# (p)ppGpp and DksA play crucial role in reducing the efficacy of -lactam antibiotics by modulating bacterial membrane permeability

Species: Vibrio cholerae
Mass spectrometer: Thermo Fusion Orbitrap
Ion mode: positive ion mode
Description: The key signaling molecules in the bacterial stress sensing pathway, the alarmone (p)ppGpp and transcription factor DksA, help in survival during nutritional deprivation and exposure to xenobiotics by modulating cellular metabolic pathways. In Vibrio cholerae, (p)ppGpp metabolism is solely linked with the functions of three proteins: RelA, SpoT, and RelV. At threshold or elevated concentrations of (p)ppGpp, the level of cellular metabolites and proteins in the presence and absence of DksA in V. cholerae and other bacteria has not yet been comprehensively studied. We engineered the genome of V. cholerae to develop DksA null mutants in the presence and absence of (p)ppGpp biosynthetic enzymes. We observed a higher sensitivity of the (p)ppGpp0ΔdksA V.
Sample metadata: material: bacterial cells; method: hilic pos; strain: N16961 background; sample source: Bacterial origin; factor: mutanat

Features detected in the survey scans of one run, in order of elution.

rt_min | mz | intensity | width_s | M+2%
4.31 | 148.097 | 9.3e3 | 7 | -
4.31 | 219.134 | 8.1e3 | 28 | -
4.31 | 778.814 | 7.6e3 | 21 | -
4.31 | 828.660 | 7.2e3 | 21 | -
4.31 | 277.020 | 6.3e3 | 9 | -
4.31 | 440.859 | 5.8e3 | 11 | -
4.31 | 550.629 | 5.7e3 | 21 | -
4.31 | 442.856 | 4.9e3 | 7 | -
4.31 | 390.239 | 4.6e3 | 18 | -
4.31 | 516.789 | 4.6e3 | 7 | -
4.34 | 338.688 | 3.7e4 | 126 | -
4.34 | 202.144 | 2.2e4 | 25 | -
4.34 | 838.643 | 1.9e4 | 39 | -
4.34 | 824.667 | 1.4e4 | 41 | -
4.34 | 866.525 | 1.4e4 | 41 | -
4.34 | 864.528 | 1.3e4 | 35 | -
4.34 | 880.502 | 1.2e4 | 34 | -
4.34 | 366.926 | 1.2e4 | 12 | -
4.34 | 845.596 | 1.2e4 | 35 | -
4.34 | 372.249 | 1.0e4 | 14 | -
4.34 | 354.285 | 9.9e3 | 232 | -
4.34 | 826.664 | 8.1e3 | 128 | -
4.34 | 847.593 | 7.8e3 | 87 | -
4.34 | 922.361 | 7.6e3 | 76 | -
4.34 | 904.390 | 7.4e3 | 43 | -
4.34 | 924.358 | 6.7e3 | 34 | -
4.34 | 115.075 | 6.1e3 | 85 | -
4.34 | 827.625 | 6.0e3 | 30 | -
4.34 | 372.658 | 5.9e3 | 34 | -
4.34 | 911.342 | 5.9e3 | 32 | -
4.34 | 81.045 | 5.7e3 | 39 | -
4.34 | 99.117 | 5.2e3 | 9 | -
4.34 | 876.508 | 5.2e3 | 16 | -
4.34 | 913.339 | 5.1e3 | 30 | -
4.37 | 402.212 | 2.5e4 | 11 | -
4.37 | 116.891 | 1.8e4 | 165 | -
4.37 | 801.740 | 1.6e4 | 16 | -
4.37 | 822.670 | 1.5e4 | 39 | -
4.37 | 280.097 | 9.8e3 | 222 | -
4.37 | 878.505 | 9.6e3 | 44 | -
4.37 | 435.645 | 8.0e3 | 64 | -
4.37 | 436.254 | 7.8e3 | 174 | -
4.37 | 334.303 | 7.5e3 | 269 | -
4.37 | 530.535 | 7.0e3 | 50 | -
4.37 | 123.092 | 5.9e3 | 60 | -
4.37 | 855.578 | 5.5e3 | 35 | -
4.37 | 200.184 | 5.3e3 | 74 | -
4.37 | 227.175 | 5.2e3 | 32 | -
4.37 | 848.554 | 5.1e3 | 43 | -
4.37 | 289.237 | 5.0e3 | 43 | -
4.37 | 585.508 | 5.0e3 | 14 | -
4.37 | 532.440 | 4.8e3 | 25 | -
4.37 | 925.319 | 4.5e3 | 7 | -
4.40 | 473.265 | 4.0e4 | 7 | -
4.40 | 798.782 | 3.2e4 | 11 | -
4.40 | 775.855 | 2.8e4 | 12 | -
4.40 | 453.167 | 2.8e4 | 21 | -
4.40 | 796.785 | 2.8e4 | 32 | -
4.40 | 773.858 | 2.8e4 | 7 | -
4.40 | 777.852 | 2.8e4 | 18 | -
4.40 | 819.711 | 2.5e4 | 35 | -
4.40 | 752.929 | 2.4e4 | 11 | -
4.40 | 754.926 | 2.3e4 | 7 | -
4.40 | 756.923 | 2.2e4 | 7 | -
4.40 | 794.788 | 2.2e4 | 27 | -
4.40 | 231.134 | 2.2e4 | 7 | -
4.40 | 815.717 | 2.1e4 | 34 | -
4.40 | 779.850 | 1.8e4 | 12 | -
4.40 | 843.599 | 1.7e4 | 41 | -
4.40 | 836.646 | 1.5e4 | 39 | -
4.40 | 733.996 | 1.5e4 | 7 | -
4.40 | 800.779 | 1.5e4 | 34 | -
4.40 | 861.570 | 1.5e4 | 41 | -
4.40 | 799.743 | 1.3e4 | 21 | -
4.40 | 771.861 | 1.2e4 | 9 | -
4.40 | 803.737 | 1.2e4 | 39 | -
4.40 | 820.672 | 1.2e4 | 21 | -
4.40 | 813.720 | 1.1e4 | 14 | -
4.40 | 750.931 | 1.1e4 | 20 | -
4.40 | 841.602 | 1.1e4 | 41 | -
4.40 | 792.790 | 1.0e4 | 19 | -
4.40 | 416.215 | 9.5e3 | 37 | -
4.40 | 805.735 | 9.2e3 | 48 | -
4.40 | 759.882 | 8.3e3 | 9 | -
4.40 | 834.649 | 7.8e3 | 82 | -
4.40 | 172.851 | 7.7e3 | 51 | -
4.40 | 818.675 | 7.4e3 | 28 | -
4.40 | 823.706 | 7.2e3 | 37 | -
4.40 | 781.847 | 7.2e3 | 21 | -
4.40 | 361.140 | 6.6e3 | 7 | -
4.40 | 224.793 | 6.1e3 | 30 | -
4.40 | 676.403 | 5.5e3 | 12 | -
4.40 | 296.729 | 5.5e3 | 16 | -
4.40 | 524.307 | 4.7e3 | 39 | -
4.40 | 526.432 | 4.4e3 | 14 | -
4.43 | 186.828 | 2.8e4 | 160 | -
4.43 | 269.090 | 1.6e4 | 7 | -
4.43 | 289.187 | 1.1e4 | 7 | -
4.43 | 497.598 | 9.2e3 | 53 | -
4.43 | 602.471 | 8.8e3 | 37 | -
4.43 | 929.314 | 8.7e3 | 37 | -
4.43 | 215.125 | 7.6e3 | 169 | -
4.43 | 513.572 | 6.6e3 | 55 | -
4.43 | 490.548 | 5.8e3 | 28 | -
4.43 | 600.473 | 5.7e3 | 11 | -
4.43 | 990.105 | 5.2e3 | 12 | -
4.43 | 768.307 | 5.2e3 | 16 | -
4.46 | 562.483 | 1.1e4 | 37 | -
4.46 | 320.288 | 1.1e4 | 98 | -
4.46 | 694.374 | 9.6e3 | 89 | -
4.46 | 450.611 | 8.0e3 | 78 | -
4.46 | 548.506 | 7.8e3 | 82 | -
4.46 | 170.096 | 7.0e3 | 212 | -
4.46 | 645.463 | 5.8e3 | 30 | -
4.46 | 540.517 | 5.0e3 | 23 | -
4.46 | 556.491 | 4.8e3 | 30 | -
4.46 | 235.190 | 4.8e3 | 34 | -
4.46 | 133.086 | 4.8e3 | 44 | -
4.46 | 686.201 | 4.7e3 | 32 | -
4.46 | 112.076 | 4.7e3 | 23 | -
4.49 | 564.481 | 5.8e3 | 41 | -
4.49 | 329.172 | 5.7e3 | 19 | -
4.49 | 103.054 | 5.6e3 | 23 | -
4.49 | 467.168 | 5.1e3 | 78 | -
4.49 | 338.342 | 4.9e3 | 9 | -
4.49 | 493.604 | 4.7e3 | 25 | -
4.52 | 247.094 | 5.1e4 | 80 | -
4.52 | 297.058 | 2.3e4 | 218 | -
4.52 | 241.998 | 1.3e4 | 23 | -
4.52 | 534.291 | 1.1e4 | 156 | -
4.52 | 298.097 | 9.0e3 | 80 | -
4.52 | 530.629 | 8.2e3 | 16 | -
4.52 | 722.510 | 6.8e3 | 35 | -
4.52 | 819.363 | 5.4e3 | 25 | -
4.52 | 716.523 | 5.1e3 | 39 | -
4.55 | 252.904 | 1.9e4 | 11 | -
4.55 | 198.007 | 9.5e3 | 7 | -
4.55 | 244.079 | 8.6e3 | 16 | -
4.55 | 326.837 | 8.0e3 | 12 | -
4.55 | 350.816 | 6.1e3 | 11 | -
4.55 | 422.752 | 5.8e3 | 9 | -
4.55 | 586.591 | 5.8e3 | 14 | -
4.55 | 226.180 | 5.5e3 | 16 | -
4.55 | 207.159 | 5.2e3 | 14 | -
4.55 | 523.173 | 4.9e3 | 18 | -
4.55 | 464.814 | 4.7e3 | 7 | -
4.58 | 232.902 | 5.6e4 | 11 | -
4.58 | 306.834 | 4.7e4 | 11 | -
4.58 | 268.878 | 3.8e4 | 11 | -
4.58 | 290.860 | 3.6e4 | 11 | -
4.58 | 247.217 | 3.5e4 | 11 | -
4.58 | 216.928 | 3.2e4 | 12 | -
4.58 | 308.243 | 3.0e4 | 357 | -
4.58 | 380.767 | 2.7e4 | 11 | -
4.58 | 260.053 | 2.6e4 | 21 | -
4.58 | 382.764 | 2.5e4 | 11 | -
4.58 | 308.832 | 2.4e4 | 11 | -
4.58 | 178.972 | 1.9e4 | 11 | -
4.58 | 456.697 | 1.9e4 | 11 | -
4.58 | 366.790 | 1.8e4 | 12 | -
4.58 | 270.876 | 1.8e4 | 12 | -
4.58 | 292.858 | 1.7e4 | 11 | -
4.58 | 440.723 | 1.5e4 | 11 | -
4.58 | 234.900 | 1.4e4 | 11 | -
4.58 | 454.699 | 1.4e4 | 11 | -
4.58 | 388.884 | 1.4e4 | 7 | -
4.58 | 438.725 | 1.4e4 | 11 | -
4.58 | 196.944 | 1.3e4 | 11 | -
4.58 | 274.886 | 1.1e4 | 11 | -
4.58 | 514.655 | 9.3e3 | 9 | -
4.58 | 384.762 | 9.1e3 | 9 | -
4.58 | 590.585 | 8.6e3 | 14 | -
4.58 | 442.720 | 7.6e3 | 12 | -
4.58 | 334.954 | 7.5e3 | 7 | -
4.58 | 572.614 | 7.2e3 | 9 | -
4.58 | 664.518 | 7.1e3 | 9 | -
4.58 | 839.289 | 6.8e3 | 16 | -
4.58 | 310.830 | 6.7e3 | 9 | -
4.58 | 592.583 | 6.5e3 | 11 | -
4.58 | 254.902 | 6.4e3 | 9 | -
4.58 | 118.065 | 5.9e3 | 14 | -
4.58 | 368.788 | 5.9e3 | 12 | -
4.58 | 328.834 | 5.8e3 | 7 | -
4.58 | 99.081 | 5.8e3 | 147 | -
4.58 | 498.681 | 5.8e3 | 7 | -
4.58 | 512.658 | 4.9e3 | 7 | -
4.58 | 483.848 | 4.7e3 | 14 | -
4.58 | 104.992 | 4.6e3 | 14 | -
4.61 | 180.102 | 3.0e4 | 21 | -
4.61 | 364.793 | 2.3e4 | 11 | -
4.61 | 721.507 | 1.4e4 | 25 | -
4.61 | 588.588 | 1.2e4 | 12 | -
4.61 | 204.087 | 1.0e4 | 34 | -
4.61 | 333.986 | 8.5e3 | 20 | -
4.61 | 409.916 | 8.2e3 | 18 | -
4.61 | 485.333 | 7.9e3 | 12 | -
4.61 | 682.488 | 7.7e3 | 30 | -
4.61 | 604.562 | 7.3e3 | 11 | -
4.61 | 200.954 | 6.6e3 | 9 | -
4.61 | 407.918 | 6.5e3 | 16 | -
